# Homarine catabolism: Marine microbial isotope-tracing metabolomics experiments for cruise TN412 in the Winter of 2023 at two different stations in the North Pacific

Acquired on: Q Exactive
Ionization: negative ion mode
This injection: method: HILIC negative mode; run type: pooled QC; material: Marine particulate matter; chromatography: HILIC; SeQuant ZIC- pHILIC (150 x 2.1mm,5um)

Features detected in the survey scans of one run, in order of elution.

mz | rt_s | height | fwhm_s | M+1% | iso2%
96.987 | 355 | 5.3e4 | 20 | - | -
61.017 | 356 | 1.7e5 | 10 | - | -
269.116 | 356 | 5.5e4 | 7 | - | -
80.964 | 357 | 5.4e5 | 126 | - | -
61.037 | 357 | 6.1e4 | 7 | - | -
135.019 | 357 | 5.7e4 | 49 | - | -
61.036 | 358 | 8.3e4 | 65 | - | -
172.051 | 358 | 6.7e4 | 15 | - | -
120.043 | 358 | 5.7e4 | 26 | - | -
140.965 | 358 | 5.1e4 | 7 | - | -
85.003 | 359 | 5.5e4 | 28 | - | -
149.035 | 359 | 5.2e4 | 18 | - | -
149.071 | 359 | 4.7e4 | 14 | - | -
440.861 | 359 | 7.7e4 | 26 | - | -
268.925 | 359 | 6.8e4 | 27 | - | -
152.038 | 359 | 6.7e4 | 17 | - | -
64.005 | 359 | 5.6e4 | 25 | - | -
147.075 | 359 | 4.9e4 | 9 | - | -
104.024 | 360 | 2.0e5 | 50 | - | -
347.886 | 360 | 1.0e5 | 16 | - | -
226.110 | 360 | 8.0e4 | 9 | - | -
61.004 | 360 | 5.1e4 | 15 | - | -
61.005 | 361 | 7.2e4 | 9 | - | -
103.029 | 361 | 6.1e4 | 18 | - | -
165.041 | 361 | 5.1e4 | 12 | - | -
132.039 | 363 | 7.6e4 | 12 | - | -
64.018 | 363 | 7.3e4 | 29 | - | -
158.054 | 363 | 5.5e4 | 7 | - | -
232.084 | 363 | 5.4e4 | 14 | - | -
92.013 | 363 | 5.3e4 | 7 | - | -
170.996 | 363 | 5.3e4 | 24 | - | -
186.067 | 363 | 5.2e4 | 7 | - | -
77.013 | 363 | 5.2e4 | 8 | - | -
160.087 | 363 | 4.8e4 | 17 | - | -
199.170 | 364 | 5.3e4 | 21 | - | -
61.001 | 365 | 2.8e5 | 11 | - | -
141.030 | 365 | 5.2e4 | 18 | - | -
473.283 | 365 | 4.7e4 | 27 | - | -
141.066 | 366 | 4.7e4 | 21 | - | -
128.034 | 369 | 5.4e4 | 15 | - | -
91.039 | 369 | 1.8e5 | 16 | - | -
293.176 | 369 | 6.4e4 | 31 | - | -
184.007 | 370 | 7.7e4 | 22 | - | -
224.046 | 370 | 6.3e4 | 22 | - | -
134.046 | 371 | 8.1e4 | 8 | - | -
239.140 | 371 | 6.1e4 | 48 | - | -
91.021 | 373 | 1.6e5 | 76 | - | -
136.039 | 374 | 1.2e5 | 25 | - | -
110.037 | 374 | 5.5e4 | 30 | - | -
135.038 | 374 | 4.9e4 | 10 | - | -
129.091 | 378 | 5.3e4 | 29 | - | -
154.086 | 379 | 8.2e4 | 8 | - | -
93.019 | 379 | 6.7e4 | 5 | - | -
216.025 | 379 | 5.8e4 | 14 | - | -
101.023 | 379 | 5.2e4 | 5 | - | -
61.027 | 380 | 8.3e4 | 66 | - | -
172.007 | 380 | 8.2e4 | 11 | - | -
143.057 | 380 | 6.1e4 | 19 | - | -
300.979 | 380 | 5.1e4 | 7 | - | -
61.017 | 382 | 3.3e5 | 7 | - | -
144.060 | 382 | 1.6e5 | 23 | - | -
61.003 | 382 | 1.1e5 | 15 | - | -
100.003 | 382 | 6.4e4 | 23 | - | -
61.017 | 383 | 2.8e5 | 8 | - | -
290.018 | 383 | 7.2e4 | 18 | - | -
151.070 | 383 | 6.4e4 | 55 | - | -
99.067 | 383 | 4.7e4 | 10 | - | -
107.037 | 384 | 1.6e5 | 18 | - | -
100.998 | 384 | 5.2e4 | 18 | - | -
179.057 | 386 | 2.3e5 | 4 | - | -
191.093 | 386 | 2.2e5 | 9 | - | -
139.050 | 386 | 2.0e5 | 15 | - | -
113.035 | 386 | 1.7e5 | 14 | - | -
119.048 | 386 | 1.7e5 | 4 | - | -
178.062 | 386 | 1.5e5 | 6 | - | -
201.089 | 386 | 1.3e5 | 6 | - | -
146.046 | 386 | 1.3e5 | 4 | - | -
192.089 | 386 | 1.1e5 | 9 | - | -
215.105 | 386 | 1.1e5 | 5 | - | -
218.105 | 386 | 1.1e5 | 9 | - | -
126.066 | 386 | 1.0e5 | 7 | - | -
241.084 | 386 | 1.0e5 | 9 | - | -
152.082 | 386 | 9.4e4 | 8 | - | -
97.051 | 386 | 8.0e4 | 6 | - | -
153.066 | 386 | 7.5e4 | 5 | - | -
173.066 | 386 | 7.3e4 | 9 | - | -
97.003 | 386 | 7.3e4 | 8 | - | -
188.082 | 386 | 7.3e4 | 12 | - | -
64.005 | 386 | 6.1e4 | 23 | - | -
189.041 | 386 | 6.1e4 | 6 | - | -
173.057 | 386 | 5.9e4 | 15 | - | -
174.042 | 386 | 5.8e4 | 9 | - | -
219.088 | 386 | 5.6e4 | 6 | - | -
215.068 | 386 | 5.5e4 | 38 | - | -
217.073 | 386 | 5.3e4 | 15 | - | -
80.024 | 386 | 5.1e4 | 17 | - | -
147.075 | 386 | 4.8e4 | 9 | - | -
66.017 | 389 | 1.0e5 | 9 | - | -
141.030 | 389 | 5.8e4 | 10 | - | -
243.062 | 389 | 5.8e4 | 16 | - | -
